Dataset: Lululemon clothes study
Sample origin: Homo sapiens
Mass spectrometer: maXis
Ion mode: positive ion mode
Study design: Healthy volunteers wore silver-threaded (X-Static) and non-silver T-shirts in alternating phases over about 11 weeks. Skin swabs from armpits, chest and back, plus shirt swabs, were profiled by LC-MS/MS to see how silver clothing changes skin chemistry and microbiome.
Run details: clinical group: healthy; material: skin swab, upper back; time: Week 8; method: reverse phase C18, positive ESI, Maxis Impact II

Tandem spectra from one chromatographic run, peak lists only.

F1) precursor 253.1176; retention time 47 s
97.0667 159
121.0387 82
123.0451 79
125.0590 113
131.9758 79
139.0523 147
165.0696 62
166.0844 68
184.9957 71
189.0920 110
190.0846 85
192.0390 68
198.9301 71
207.1046 96
211.0611 71
213.0738 59
219.1337 62
221.0393 93
235.1099 91
236.1095 71
242.0771 62
253.1195 999

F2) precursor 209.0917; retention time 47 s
111.0336 193
115.0842 201
121.0343 193
123.0561 269
164.9929 101
181.0890 134
187.9763 285
191.0496 218
191.0818 999
192.0826 403
197.0638 243
199.0593 218
202.2470 50
205.9484 185
209.0888 890

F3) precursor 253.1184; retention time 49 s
83.0187 46
97.0661 52
113.9630 36
117.0557 45
121.0384 40
139.0506 46
140.0312 48
140.0538 52
147.0839 40
148.0758 40
156.0788 48
157.1030 36
159.0535 49
159.1188 40
179.0656 49
192.0938 42
206.1252 39
207.0354 39
221.0477 43
231.0929 43
234.9506 33
253.1180 999

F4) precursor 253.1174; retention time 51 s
97.0647 107
115.0733 58
119.9148 56
127.1025 39
129.0928 47
138.0212 71
139.0486 195
140.0595 56
149.0832 60
160.0496 30
170.0781 34
190.1034 51
213.0297 53
216.9411 47
229.9560 81
234.9506 53
235.1124 39
243.0411 73
247.1158 56
253.1168 999

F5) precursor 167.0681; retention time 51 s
84.9633 281
97.9937 132
109.0134 149
116.0002 264
120.0834 206
130.9662 182
137.0403 223
138.0259 190
147.9716 264
149.0978 206
167.0680 999

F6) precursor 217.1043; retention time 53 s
95.0552 136
98.1082 136
99.0434 201
107.0905 130
111.0440 154
120.0808 89
135.0799 142
136.9542 118
154.0826 136
160.0876 100
170.1125 189
181.9474 136
198.0769 65
199.0704 160
199.0984 201
207.0385 195
217.1029 999

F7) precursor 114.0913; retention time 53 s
114.0567 214
114.0910 999

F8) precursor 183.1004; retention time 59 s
84.9590 165
89.9420 228
93.0738 189
109.1033 244
113.0596 228
113.9656 205
125.0622 220
135.0872 134
136.0704 212
137.0688 157
137.0992 212
139.9328 220
141.9423 212
141.9613 252
159.9680 433
165.0546 322
165.0809 795
167.0794 220
183.1010 999

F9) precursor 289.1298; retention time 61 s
97.0284 279
126.9840 225
131.0851 234
143.9780 324
153.0907 261
157.0835 315
159.1042 324
163.1029 234
176.1230 252
213.1234 252
217.0399 306
225.0456 261
229.0395 252
230.0809 432
231.0836 225
242.9953 252
245.1919 297
248.1476 324
265.0333 234
267.9918 270
279.1276 306
289.1319 999

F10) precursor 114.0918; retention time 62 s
97.0481 128
114.0916 999

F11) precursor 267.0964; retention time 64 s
102.0587 152
115.0714 141
139.0528 164
147.1180 135
160.1104 119
162.1428 175
196.1172 135
207.9997 135
209.1289 226
227.0184 181
231.0691 169
249.1470 243
249.1805 169
251.0734 96
251.1649 135
251.2091 181
265.0071 135
265.1400 102
267.0973 999

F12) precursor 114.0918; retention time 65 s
97.0635 152
114.0914 999

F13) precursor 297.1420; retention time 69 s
97.0751 89
108.0528 240
112.0871 212
121.0427 198
132.0669 137
139.0524 390
139.0712 144
141.0936 233
153.0556 130
155.0677 198
168.0711 198
181.0916 198
187.0241 233
209.1121 150
216.0983 185
241.0921 240
277.0974 130
278.1227 233
279.1333 198
295.1201 164
295.2741 103
297.1442 999

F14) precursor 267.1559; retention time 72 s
99.0434 218
121.1021 90
125.1369 278
134.8879 120
135.1170 158
139.0128 158
146.9948 188
152.0745 233
153.0486 173
186.9755 75
205.0404 293
209.0780 188
215.0637 128
232.0751 158
236.1246 218
242.2133 113
244.0329 180
248.0218 248
249.0830 165
249.1330 195
267.1526 999

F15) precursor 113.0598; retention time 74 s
86.0563 196
95.0509 336
113.0569 999

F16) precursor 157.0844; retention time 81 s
87.0494 225
90.9608 156
95.0843 206
96.0851 219
97.9958 200
101.0933 225
110.1017 212
112.1148 206
139.0763 181
157.0835 999

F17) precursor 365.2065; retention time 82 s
114.0949 123
116.0710 136
130.0699 150
139.0456 145
146.0570 357
184.0963 132
188.0698 695
189.0451 132
189.0723 220
205.0966 999
206.1010 202
229.1324 132
251.1092 154
263.0710 132
264.1192 132
291.1450 163
304.0652 158
311.0782 128
332.1235 167
347.1829 128
349.1412 145
358.8567 198

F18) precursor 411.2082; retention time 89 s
114.0653 159
143.1047 276
183.1004 999
183.1288 165
184.0936 117
197.1198 138
223.1018 138
225.1112 282
229.1227 271
248.0816 122
249.0675 117
249.1419 133
250.1089 133
251.0092 191
251.0974 191
251.1342 117
251.1935 122
297.2460 165
305.0667 165
308.1562 133
378.0183 138
394.1548 149

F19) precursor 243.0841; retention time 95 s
123.0449 98
123.1178 117
125.1012 126
127.0758 98
130.0700 173
153.0338 154
155.1102 103
160.0423 154
161.0920 112
164.0808 117
181.0513 135
182.0791 98
183.0774 135
183.0975 145
184.0974 163
186.0480 135
207.1417 70
217.0747 70
225.1378 93
226.0951 89
227.0933 103
243.0822 999

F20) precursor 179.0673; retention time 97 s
100.0826 392
144.1116 642
147.0454 428
160.9707 589
179.0643 999

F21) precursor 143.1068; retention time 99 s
97.0617 160
97.1028 185
106.9709 240
107.0811 117
125.0942 228
143.1035 999

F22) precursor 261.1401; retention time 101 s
97.0635 613
97.0929 590
100.1144 613
109.0655 818
111.0460 795
130.0482 818
132.1078 704
159.0898 727
179.0683 590
187.0760 704
198.1132 704
203.0915 590
207.1300 590
215.0574 613
220.0599 863
225.1107 795
243.0567 704
243.1437 772
245.0866 999
245.1227 590
246.1152 590
253.0555 772

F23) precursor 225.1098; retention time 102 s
109.0655 134
111.0481 124
114.0927 134
146.0593 134
173.1199 214
183.0934 119
184.1107 139
185.1146 139
193.0639 60
193.0833 114
206.9409 109
207.1006 214
209.1008 99
209.1527 85
225.1082 999

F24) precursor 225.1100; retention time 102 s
85.0671 102
99.0810 118
102.1351 134
114.0949 123
123.1178 171
127.1183 139
133.0347 171
155.0654 166
159.9648 128
163.0568 123
169.0901 107
180.0424 128
183.1015 144
184.1108 166
191.1511 102
200.9686 123
207.0957 182
207.1358 80
209.0807 102
211.0376 112
215.0577 150
225.1102 999

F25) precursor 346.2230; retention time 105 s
102.0917 189
130.0924 244
132.0875 212
151.0763 236
158.0829 291
163.0616 205
170.1195 189
183.0959 181
186.0530 220
197.1219 189
229.1411 212
233.0738 220
252.1404 197
257.1264 236
259.0203 181
283.1871 205
312.1675 220
318.1742 260
328.0937 189
329.1587 228
335.0524 299
346.2222 999

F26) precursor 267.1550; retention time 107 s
135.0799 207
139.0715 177
144.8369 177
154.9564 92
159.0662 207
183.0962 146
202.0768 230
213.1113 161
228.0318 230
233.1168 115
236.0847 154
245.0188 307
247.0754 215
248.0561 223
248.1879 261
249.0954 146
249.1426 184
251.1363 177
267.1547 999

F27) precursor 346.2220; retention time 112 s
102.0526 83
102.0918 342
114.1013 63
123.1172 108
126.0586 67
129.1087 60
145.0526 77
155.0952 63
158.0924 96
172.0649 88
175.1204 67
176.1252 54
184.1687 85
187.1142 83
188.1345 58
233.0796 60
254.1148 65
273.0716 63
275.1355 61
300.0918 81
301.0205 86
346.2235 999

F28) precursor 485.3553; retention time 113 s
84.0818 221
102.0905 288
110.0745 202
184.1675 754
187.1170 208
191.0300 202
203.0632 196
209.0952 202
212.1124 251
242.0272 165
253.0176 215
269.0649 178
280.1794 165
283.1111 233
283.1493 196
284.1200 178
284.6876 184
295.1548 196
307.1358 178
308.2117 165
325.1932 233
485.3603 999

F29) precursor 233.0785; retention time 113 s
141.0938 224
144.0685 188
155.1051 138
159.0812 217
176.1226 246
181.1290 145
188.1126 116
189.0972 174
190.9887 145
193.0944 152
193.1774 181
194.1530 239
214.1125 188
214.1417 188
216.0635 181
217.1656 130
229.0933 130
233.0782 999

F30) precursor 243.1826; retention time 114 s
85.0688 183
86.0673 145
102.0924 792
102.1209 174
103.0912 164
123.1174 405
124.1185 150
125.0542 145
127.0778 140
128.1083 140
152.1135 159
154.1064 135
179.9727 140
185.1144 145
188.0741 179
193.1360 444
202.1069 545
207.1366 256
209.1180 140
222.0376 145
231.0837 145
243.1814 999

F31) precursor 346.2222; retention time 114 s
86.0710 44
101.0250 92
102.0908 195
116.0623 87
123.1131 141
130.0969 119
145.0439 57
159.1011 49
172.0618 68
174.0670 55
175.1166 81
176.1250 43
177.0460 43
178.0543 49
184.1682 43
199.1010 43
231.1109 43
231.7593 43
326.1704 59
327.1278 52
328.1624 49
346.2212 999

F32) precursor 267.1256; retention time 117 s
110.0725 68
111.0840 160
116.0691 128
123.0340 132
139.0552 123
140.0480 169
151.1477 96
159.0689 173
192.0832 128
205.1090 87
207.1085 128
209.0148 73
225.1052 119
232.1602 123
249.0612 105
249.1209 78
249.1429 319
263.1076 59
267.1245 999

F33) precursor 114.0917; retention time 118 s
97.0654 83
114.0913 999

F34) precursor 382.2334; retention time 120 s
125.0701 162
139.0387 136
139.0551 167
179.0872 152
183.1011 319
213.0765 188
223.0950 502
224.0754 152
231.0932 162
239.0869 188
243.1253 167
243.1502 167
275.0796 152
281.0536 141
288.0848 152
300.1437 141
331.2257 173
337.2281 152
339.1887 152
363.1668 167
366.2245 162
382.2314 999

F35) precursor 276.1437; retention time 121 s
106.0462 229
116.0336 422
117.0365 266
129.0704 200
130.0905 266
132.0307 222
144.0305 222
146.0667 207
147.0769 200
162.0397 984
169.0905 207
196.1311 229
217.1013 207
230.1333 266
235.0609 207
241.0092 222
245.7876 237
252.1000 215
257.0952 259
257.1521 496
259.1621 222
276.1402 999

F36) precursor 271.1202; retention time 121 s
105.0723 121
111.0462 105
129.1043 113
141.1034 121
162.0414 113
169.0653 109
176.9960 101
181.1158 181
183.0640 129
186.0905 117
193.1195 165
209.0677 121
211.0958 169
212.0673 149
226.1281 117
228.1142 282
235.1586 137
240.0456 121
243.0509 113
262.1490 129
269.1415 105
271.1197 999

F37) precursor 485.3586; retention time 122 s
102.0920 139
113.1145 34
127.0423 36
128.1062 38
137.0593 40
184.1686 58
185.1719 55
190.0627 35
195.0784 44
240.1352 35
250.0491 37
269.0686 35
283.1154 114
283.1528 115
302.1949 124
303.0582 35
323.0677 35
348.6731 37
386.1618 44
450.1354 35
482.7320 53
485.3590 999

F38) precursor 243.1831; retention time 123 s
86.0958 10
93.0581 7
95.0858 20
102.0913 363
103.0940 31
123.1175 127
128.1072 7
155.0927 7
183.0988 8
184.1696 14
187.0570 8
196.2034 7
207.1396 9
226.1112 7
243.1828 999

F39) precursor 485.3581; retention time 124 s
95.0548 104
102.0919 400
120.0894 131
128.1130 89
179.0684 113
190.1035 92
195.0586 89
209.0721 92
211.0174 110
213.1083 86
229.1203 98
249.1048 104
255.0298 95
265.1064 86
265.1397 86
283.1515 134
284.1195 95
302.1933 286
390.2339 119
408.2182 92
451.1999 107
485.3598 999

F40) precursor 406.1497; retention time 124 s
104.0711 166
119.0703 151
132.1060 136
137.0614 136
137.0847 156
139.0362 166
157.0756 156
186.1158 136
188.9630 136
190.1088 151
193.0473 166
195.0641 197
199.1320 146
207.0584 161
208.0425 136
227.1395 146
282.0927 161
303.0832 999
304.0946 182
305.0952 141
348.1669 207
406.1556 237

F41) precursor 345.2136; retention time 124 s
139.0409 170
140.0690 176
175.1192 442
183.0961 182
186.9726 182
193.0504 182
194.0808 224
211.0802 381
225.0899 327
238.1023 194
246.1465 194
273.0978 206
273.1636 176
274.1255 206
300.2090 188
316.0327 182
317.0957 206
327.0849 182
329.1729 394
330.1715 182
343.1704 285
345.2145 999

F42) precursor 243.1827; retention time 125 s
86.0988 111
102.0916 880
109.0697 111
123.0780 93
123.1156 160
126.1011 134
131.0826 97
132.0261 260
134.1049 137
141.0938 93
144.0662 119
149.0979 93
151.0814 212
207.0965 111
207.1333 115
225.1079 97
225.1378 108
226.1051 137
227.1713 126
228.1599 97
241.0925 93
243.1824 999

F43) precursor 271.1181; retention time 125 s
98.1042 213
135.0799 287
138.0564 278
167.0300 259
168.0275 324
168.0843 240
172.0473 148
195.0976 157
197.0943 176
199.1068 194
200.9884 250
207.1215 194
210.1072 259
219.0921 259
226.1369 278
228.0937 305
229.0361 185
246.9252 296
253.2045 176
254.1243 176
259.0817 231
271.1207 999

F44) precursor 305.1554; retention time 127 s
114.0568 110
123.0834 110
129.1033 110
137.0592 386
138.0624 243
139.0467 140
147.1036 130
159.1041 97
174.0727 100
188.0283 93
190.0352 127
202.1338 93
209.0783 137
217.0691 100
231.0208 100
233.0047 150
257.1464 90
259.0917 107
268.1743 100
277.0552 97
285.0544 146
305.1558 999

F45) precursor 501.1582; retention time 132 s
185.0810 62
193.0803 50
203.0487 47
219.1213 47
229.1185 45
237.1161 47
241.1375 68
247.0563 55
255.1189 53
267.1591 52
270.0782 47
285.1674 70
291.0427 49
297.1456 61
299.1503 49
302.0922 50
317.0849 127
349.0887 47
393.7347 56
395.1626 49
498.1466 52
501.1595 999

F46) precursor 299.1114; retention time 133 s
99.0452 179
104.0681 218
144.0660 185
165.0871 185
185.0831 179
191.0711 199
198.1635 192
215.0399 238
251.1233 185
254.1373 199
255.2077 185
263.0939 199
268.0683 218
269.0776 192
272.7028 218
280.1991 199
281.0932 185
283.1135 218
283.1838 212
287.0307 179
297.0255 192
299.1103 999

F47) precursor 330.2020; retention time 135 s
99.0831 188
106.0524 183
109.0657 209
116.0706 261
135.0800 152
137.0620 288
151.0033 167
151.0796 167
155.1053 188
167.0715 403
182.0965 194
198.1316 162
200.1044 256
201.1310 183
213.0970 204
215.1410 230
233.0957 188
260.0285 157
269.2025 167
279.1208 178
315.0886 167
330.2025 999

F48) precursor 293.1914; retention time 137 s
79.0589 43
102.0924 345
103.0936 43
123.1164 390
124.1219 65
139.0479 43
145.0494 111
162.0801 45
179.0311 47
184.1663 41
193.1402 506
202.1059 999
202.1702 42
203.1076 193
225.0420 41
241.1407 60
257.1363 61
274.0761 50
274.1528 66
277.1044 46
284.1890 46
293.1908 625

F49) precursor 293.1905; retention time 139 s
81.0687 100
95.0843 61
102.0912 456
103.0944 142
115.0412 82
123.1162 422
128.1017 63
135.0750 69
136.0698 71
139.0489 121
145.0477 169
162.0766 153
183.0608 63
193.1389 460
201.9265 79
202.1077 934
203.1127 222
228.1204 73
235.0816 75
272.0946 71
282.1123 75
293.1898 999

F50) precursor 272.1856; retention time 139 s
123.1167 151
123.1596 55
137.0402 57
141.0912 61
149.0976 64
151.0714 57
153.0581 64
153.0901 61
171.1249 57
175.0957 53
184.1311 71
197.1191 66
202.1053 148
203.1395 53
215.0603 55
219.1064 61
253.0995 110
253.1699 59
254.1398 59
255.1630 55
258.1655 57
272.1860 999

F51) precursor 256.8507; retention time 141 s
93.0677 226
97.0654 266
102.0910 999
103.0945 274
105.0701 266
111.0418 258
123.1164 758
124.1185 427
130.1243 234
133.0658 403
137.0564 226
141.0487 250
159.0459 274
196.1029 234
196.1391 258
201.0447 258
202.1070 685
210.0724 234
238.0745 242
238.1206 298
246.1495 250
255.0814 435

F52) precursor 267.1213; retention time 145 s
101.0634 165
111.0463 178
111.0790 125
120.0772 178
125.0591 174
125.0947 156
157.0660 125
181.0865 129
187.0983 152
191.1047 161
192.0640 125
201.1074 129
202.1140 134
205.1156 165
218.1562 196
231.1311 165
232.1028 134
249.1148 138
249.1441 268
251.1305 143
261.0605 143
267.1212 999

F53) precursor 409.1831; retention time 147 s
102.0971 56
115.1143 58
120.0833 79
129.1023 60
135.1173 58
167.0767 58
199.1326 56
202.0745 60
207.1335 64
209.0793 102
210.0933 56
212.8096 62
215.0524 67
220.0990 64
223.0966 210
225.1108 56
267.1385 69
269.0722 60
325.0936 71
391.1837 69
406.6945 69
409.1856 999

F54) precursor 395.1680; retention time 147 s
85.0636 89
97.0383 62
138.0849 56
139.0503 121
139.0789 62
166.0974 81
167.0684 62
204.0582 58
208.0488 66
209.0787 999
210.0785 115
218.0739 77
220.1345 66
223.0961 66
225.0816 58
249.1149 66
292.1729 60
340.2392 62
349.1868 60
357.1019 62
393.1741 107
393.2109 109

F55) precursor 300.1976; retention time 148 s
84.0801 252
123.1165 400
143.0928 459
146.0476 237
170.0344 266
175.0436 252
202.1096 525
207.1334 281
216.1221 370
227.0936 237
227.1457 266
233.0807 303
237.1327 259
245.1478 266
250.1613 377
256.1543 274
258.1854 252
267.1188 252
267.1631 281
272.1711 340
291.1116 237
300.2018 999

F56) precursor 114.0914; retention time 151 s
113.9547 142
114.0582 188
114.0900 999
114.1504 61

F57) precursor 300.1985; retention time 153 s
95.0844 66
99.0442 179
102.0923 488
109.0657 54
123.1156 199
144.0807 52
145.0503 80
159.0660 119
169.0930 61
181.0852 71
184.1726 100
193.1403 405
202.1073 741
203.1065 124
206.1485 61
216.1235 245
228.1248 100
242.1422 89
283.1154 66
283.1566 73
284.1957 71
300.1980 999

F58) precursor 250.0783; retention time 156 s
95.0902 411
97.0283 485
107.0484 426
107.0864 367
115.0820 558
129.0884 455
130.8821 411
158.1083 426
163.0798 543
168.1361 353
178.1211 367
185.1113 441
192.1189 367
193.0614 485
215.1075 367
221.0569 353
221.1102 426
231.1274 426
232.1450 411
239.0838 397
245.0669 397
250.0795 999

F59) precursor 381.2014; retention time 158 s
99.0827 189
107.0905 111
121.0955 105
139.0339 111
139.1114 152
154.1246 105
166.0847 122
168.1127 111
193.1194 122
201.0872 125
207.0655 115
207.1416 108
233.1107 115
235.1035 108
259.1074 108
267.1248 118
268.1140 128
296.0759 111
340.1281 105
345.1830 216
363.1916 246
381.1964 999

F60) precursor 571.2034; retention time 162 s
110.0452 110
181.0494 999
205.1315 120
225.0810 117
227.1172 117
242.1139 123
244.1167 120
246.1142 150
257.1345 240
267.1582 176
279.1337 120
298.1801 120
299.1415 133
312.0871 117
323.1530 127
325.1613 273
326.1665 196
337.1181 210
343.1010 133
345.3856 127
349.1747 120
569.3022 163
